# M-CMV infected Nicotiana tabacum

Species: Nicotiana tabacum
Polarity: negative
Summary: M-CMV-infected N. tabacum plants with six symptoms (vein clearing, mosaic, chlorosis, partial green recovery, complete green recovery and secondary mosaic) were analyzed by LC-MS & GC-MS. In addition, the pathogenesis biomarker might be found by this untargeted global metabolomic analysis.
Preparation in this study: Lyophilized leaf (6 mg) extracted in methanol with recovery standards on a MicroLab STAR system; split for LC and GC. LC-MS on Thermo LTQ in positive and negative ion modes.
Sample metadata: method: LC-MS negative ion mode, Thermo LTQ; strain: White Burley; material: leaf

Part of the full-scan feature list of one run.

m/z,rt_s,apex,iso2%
243.1,165,1.8e3,-
417.3,165,1.6e3,-
236.9,166,4.5e3,-
489.2,166,1.8e3,-
427.2,166,1.7e3,-
525.1,166,1.5e3,-
335.1,166,1.5e3,-
189.1,166,1.4e3,-
772.2,166,1.2e3,-
220.4,166,1.1e3,-
502.4,166,1.0e3,-
587.2,166,9.4e2,-
497.3,166,1.4e3,-
535.3,166,1.4e3,-
683.0,167,6.3e3,13
347.1,167,4.7e3,-
501.0,167,3.1e3,-
836.4,167,1.7e3,-
586.3,167,1.5e3,-
521.3,167,1.0e3,-
291.3,167,9.4e2,-
303.1,167,4.7e3,-
769.5,167,1.8e3,-
837.4,167,1.6e3,-
224.1,167,1.6e3,-
885.4,167,1.2e3,-
313.3,167,1.1e3,-
432.9,167,9.5e2,-
449.3,167,4.3e3,-
441.0,167,3.2e3,-
788.1,167,2.8e3,-
202.4,167,1.5e3,-
494.4,167,1.0e3,-
706.3,168,4.3e3,-
395.1,168,2.9e3,-
539.3,168,4.6e3,10
402.9,168,4.0e3,-
461.3,168,9.0e2,-
132.2,169,4.4e3,-
257.1,169,1.4e3,-
698.1,169,1.2e3,-
593.8,169,9.3e2,-
514.4,169,1.9e3,-
415.2,170,6.6e3,-
475.9,170,1.4e3,-
549.1,170,4.2e3,-
250.5,170,2.3e3,-
401.0,170,1.9e3,-
318.6,170,1.7e3,-
425.2,170,1.4e3,-
581.3,171,1.5e3,-
667.3,171,1.1e3,-
372.4,171,9.1e2,-
472.2,171,1.9e3,-
247.1,171,1.7e3,-
802.3,171,9.6e2,-
390.3,171,9.4e2,-
474.0,172,7.3e3,-
429.1,172,1.9e3,-
263.1,172,1.8e3,-
519.4,172,1.8e3,-
524.7,172,1.7e3,-
495.1,172,1.3e3,-
435.3,172,1.1e3,-
490.3,172,9.8e2,-
670.3,172,2.0e3,-
455.3,172,1.8e3,-
456.4,172,1.0e3,-
745.4,172,9.4e2,-
819.0,173,7.2e3,-
498.4,173,3.5e3,-
321.2,173,1.6e3,-
497.3,173,1.6e3,-
418.5,173,1.4e3,-
295.1,173,1.1e3,-
466.3,173,1.0e3,-
426.5,173,1.0e3,-
405.2,173,4.4e3,-
111.1,173,2.8e3,-
448.5,173,2.3e3,-
793.5,173,1.5e3,-
835.3,173,1.2e3,-
723.3,173,9.0e2,-
146.0,174,4.9e3,-
893.5,174,4.5e3,-
449.1,174,3.6e3,-
430.0,174,3.3e3,-
450.2,174,2.8e3,-
299.2,174,2.8e3,-
432.1,174,2.6e3,-
471.0,174,2.5e3,-
409.3,174,2.3e3,-
423.3,174,1.9e3,-
205.1,174,1.8e3,-
222.2,174,1.7e3,-
453.1,174,1.4e3,-
425.3,174,1.4e3,-
486.7,174,1.2e3,-
578.5,174,1.0e3,-
683.3,174,3.3e3,-
